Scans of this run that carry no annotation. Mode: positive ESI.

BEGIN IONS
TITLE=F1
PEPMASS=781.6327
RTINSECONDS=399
146.9821 276
184.0722 999
200.9478 159
310.9308 118
577.5200 113
598.5571 259
601.5153 129
614.8905 95
722.5283 126
723.5535 151
END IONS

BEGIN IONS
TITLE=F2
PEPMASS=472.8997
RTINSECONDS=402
200.9510 999
213.0561 75
296.1555 93
329.1488 80
371.1545 69
404.1406 87
413.7931 75
471.1699 65
471.2315 73
471.3994 69
END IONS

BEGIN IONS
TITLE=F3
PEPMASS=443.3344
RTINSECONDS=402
85.0766 92
128.9554 305
289.2153 111
340.3159 92
388.3274 78
394.2407 74
401.9856 96
441.2243 78
441.3167 78
443.3348 999
END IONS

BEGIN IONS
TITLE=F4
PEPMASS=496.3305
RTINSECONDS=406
90.9759 899
104.9919 157
107.0489 140
155.1796 112
158.9641 635
226.9496 701
267.2155 117
412.1404 117
455.3084 117
496.3267 999
END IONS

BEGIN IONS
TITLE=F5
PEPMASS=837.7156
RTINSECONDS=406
184.0737 983
226.9522 835
362.9247 248
430.9213 461
654.6180 999
656.6003 280
657.5970 209
778.6140 733
779.6047 380
780.5863 872
END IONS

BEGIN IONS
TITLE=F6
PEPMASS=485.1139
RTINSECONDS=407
97.0262 112
255.2328 246
283.2608 222
347.2592 128
353.8445 140
357.8310 137
393.3663 121
414.8268 152
438.2731 210
485.1110 999
END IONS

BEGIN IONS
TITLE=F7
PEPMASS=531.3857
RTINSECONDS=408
200.9485 149
226.9504 118
265.0886 70
266.2821 72
268.9411 89
283.2631 275
328.1483 78
379.2146 97
529.4231 95
531.3826 999
END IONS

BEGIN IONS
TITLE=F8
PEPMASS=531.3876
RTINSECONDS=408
90.9770 153
135.0151 75
158.9620 268
200.9493 285
226.9469 142
283.2684 158
349.1777 160
424.2951 82
528.5472 78
531.3857 999
END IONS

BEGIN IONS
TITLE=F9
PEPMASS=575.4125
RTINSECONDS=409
128.9557 143
184.8893 151
200.9545 237
267.2699 189
320.8779 124
339.3357 117
437.2652 201
441.1823 127
573.4368 179
575.4109 999
END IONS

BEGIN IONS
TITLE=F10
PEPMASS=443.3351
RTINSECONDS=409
83.0618 84
90.9751 57
93.0662 66
128.9536 136
135.9227 89
173.0196 77
245.1119 59
267.0022 59
303.3445 59
443.3318 999
END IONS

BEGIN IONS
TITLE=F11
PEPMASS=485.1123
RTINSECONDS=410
90.9759 190
154.0513 136
297.1362 124
320.1584 114
383.2237 121
407.2379 109
437.2645 302
482.2576 151
483.2932 129
485.1153 999
END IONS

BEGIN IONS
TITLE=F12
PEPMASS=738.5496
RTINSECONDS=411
164.0112 62
184.0732 999
185.0754 123
200.9494 46
226.9507 84
362.9218 42
363.8423 40
735.4749 141
736.4829 90
738.5491 904
END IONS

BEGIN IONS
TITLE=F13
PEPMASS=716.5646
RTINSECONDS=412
184.0731 554
200.9480 77
252.2693 171
264.2696 999
265.2708 100
282.2846 80
310.9305 67
378.9088 114
380.1759 73
536.4968 71
END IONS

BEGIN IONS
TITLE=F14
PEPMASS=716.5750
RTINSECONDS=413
174.9516 322
184.0739 810
200.9512 282
242.9395 284
252.2693 259
264.2684 999
265.2755 277
378.9113 372
518.4972 415
536.5062 235
END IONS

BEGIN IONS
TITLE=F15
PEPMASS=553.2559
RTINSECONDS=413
90.9758 59
158.9642 52
216.9217 55
264.2758 44
419.1736 84
420.1879 39
550.6302 356
551.3784 55
551.6329 328
553.2560 999
END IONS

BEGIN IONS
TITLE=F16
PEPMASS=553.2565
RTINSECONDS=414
90.9766 49
284.8135 39
298.3386 44
419.1805 71
437.1985 41
486.0334 33
515.2463 33
550.6301 446
551.6327 305
553.2543 999
END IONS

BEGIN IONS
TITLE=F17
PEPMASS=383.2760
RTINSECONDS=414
81.0706 115
95.0860 97
184.0376 84
184.0724 79
213.1069 60
236.2406 66
255.1380 90
336.0805 53
381.2121 90
383.2749 999
END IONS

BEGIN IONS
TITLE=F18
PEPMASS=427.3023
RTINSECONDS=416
90.9767 999
158.9641 557
189.0163 87
226.9513 354
301.1403 65
315.1177 79
316.1245 105
425.2443 81
425.2835 306
427.3016 801
END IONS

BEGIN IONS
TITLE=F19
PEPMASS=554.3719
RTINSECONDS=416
128.9531 152
137.0993 170
216.9266 129
226.9499 299
281.0062 131
355.0644 154
551.2408 172
551.6349 999
552.6310 240
554.3795 652
END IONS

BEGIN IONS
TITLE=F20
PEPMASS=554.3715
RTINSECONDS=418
90.9779 85
158.9623 86
216.9210 53
226.9510 77
336.9145 56
360.3312 56
508.3689 55
551.6304 364
552.6303 72
554.3715 999
END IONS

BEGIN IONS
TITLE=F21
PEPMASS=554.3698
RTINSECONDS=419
216.9209 181
226.9473 207
281.0023 153
410.1378 113
420.7896 105
505.2432 153
551.3634 113
551.6333 848
552.6376 187
554.3713 999
END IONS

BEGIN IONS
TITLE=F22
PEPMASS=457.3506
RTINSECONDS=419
166.1222 54
184.8877 85
210.0477 52
252.8771 125
267.1876 67
277.1375 54
315.1552 90
407.3174 51
455.2880 59
457.3496 999
END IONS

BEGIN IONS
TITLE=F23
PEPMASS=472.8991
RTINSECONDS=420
90.9783 240
93.0734 111
149.0595 93
158.9556 94
200.9513 999
267.9881 94
279.1963 85
337.1201 87
371.0958 87
471.3382 174
END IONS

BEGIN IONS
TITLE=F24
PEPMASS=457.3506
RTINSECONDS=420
85.1060 55
166.1221 62
184.8864 408
186.9918 48
189.0144 68
250.8800 47
252.8761 79
301.1439 50
411.3128 49
457.3513 999
END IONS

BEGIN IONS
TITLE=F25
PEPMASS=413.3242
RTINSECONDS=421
90.9750 186
107.0833 64
119.0082 61
119.0858 79
148.1186 61
217.1781 72
223.1290 74
325.3158 104
343.2296 74
413.3232 999
END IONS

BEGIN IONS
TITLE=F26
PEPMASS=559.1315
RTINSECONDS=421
80.9479 223
158.9642 97
174.9589 56
200.9605 74
218.9096 63
226.9496 181
311.2910 99
357.1481 161
555.8982 69
559.1306 999
END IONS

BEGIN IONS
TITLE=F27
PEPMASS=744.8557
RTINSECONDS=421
184.0752 239
200.9520 999
226.9516 100
310.3094 75
336.9254 373
404.9094 85
603.5347 193
604.5454 97
605.5504 148
742.4968 75
END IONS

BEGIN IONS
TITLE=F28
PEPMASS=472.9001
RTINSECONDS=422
125.0564 113
128.9548 79
135.0023 81
190.0163 96
200.9514 999
226.9515 94
242.1261 100
271.1057 74
427.2650 83
471.3306 465
END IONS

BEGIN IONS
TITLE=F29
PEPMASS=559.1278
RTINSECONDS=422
90.9752 29
128.9492 28
158.9607 26
200.9554 25
216.9235 48
226.9472 36
354.9761 28
357.1485 69
516.3137 23
559.1275 999
END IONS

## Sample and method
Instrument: maXis
Study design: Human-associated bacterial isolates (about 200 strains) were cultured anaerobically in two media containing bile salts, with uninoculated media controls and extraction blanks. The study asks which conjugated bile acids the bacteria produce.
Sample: medium: fecal culture medium with bile salts; run type: medium control; time: 72 h anaerobic incubation; method: polar C18 reverse phase, positive ESI, maXis Q-ToF; strain: Gardnerella vaginalis JCP7275; extract: methanol
Title: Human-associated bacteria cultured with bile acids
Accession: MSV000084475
